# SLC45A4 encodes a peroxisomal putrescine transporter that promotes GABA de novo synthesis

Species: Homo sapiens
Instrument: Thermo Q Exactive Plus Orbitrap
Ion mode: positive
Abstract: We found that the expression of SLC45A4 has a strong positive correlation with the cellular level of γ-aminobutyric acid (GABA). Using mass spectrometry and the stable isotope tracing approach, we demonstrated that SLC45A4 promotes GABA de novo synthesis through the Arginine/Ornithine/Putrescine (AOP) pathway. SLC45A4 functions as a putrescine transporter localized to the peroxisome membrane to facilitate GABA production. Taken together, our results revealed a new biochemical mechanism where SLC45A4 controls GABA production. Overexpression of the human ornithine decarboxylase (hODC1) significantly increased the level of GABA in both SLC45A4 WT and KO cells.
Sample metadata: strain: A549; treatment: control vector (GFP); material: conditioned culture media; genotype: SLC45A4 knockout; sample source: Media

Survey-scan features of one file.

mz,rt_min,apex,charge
206.139,4.38,1.0e5,-
239.089,4.38,1.0e5,-
235.154,4.38,7.0e4,-
181.134,4.38,5.0e4,-
100.087,4.38,5.8e4,-
111.067,4.39,7.6e4,-
219.110,4.39,8.9e4,-
284.185,4.41,4.3e4,-
324.275,4.41,3.8e4,-
550.874,4.41,1.2e5,-
392.264,4.41,1.1e5,-
221.139,4.41,9.6e4,-
572.892,4.41,9.2e4,-
512.859,4.41,9.1e4,-
555.866,4.41,8.6e4,-
629.912,4.41,6.9e4,-
598.927,4.41,6.8e4,-
509.846,4.41,6.7e4,-
310.222,4.41,6.3e4,-
524.881,4.41,5.7e4,-
88.040,4.41,4.8e4,-
198.185,4.41,4.8e4,-
567.881,4.41,4.5e4,-
567.903,4.41,4.4e4,-
400.254,4.41,4.1e4,-
291.253,4.41,4.1e4,-
256.263,4.41,3.9e4,-
369.223,4.41,3.9e4,-
126.091,4.41,3.8e4,-
529.885,4.42,6.4e4,-
574.943,4.42,4.4e4,-
482.405,4.42,4.4e4,-
176.066,4.42,4.3e4,-
606.871,4.42,3.8e4,-
156.088,4.42,8.3e4,-
207.159,4.42,8.0e4,-
204.102,4.42,5.6e4,-
209.129,4.42,4.4e4,-
230.175,4.42,4.4e4,-
253.191,4.42,4.3e4,-
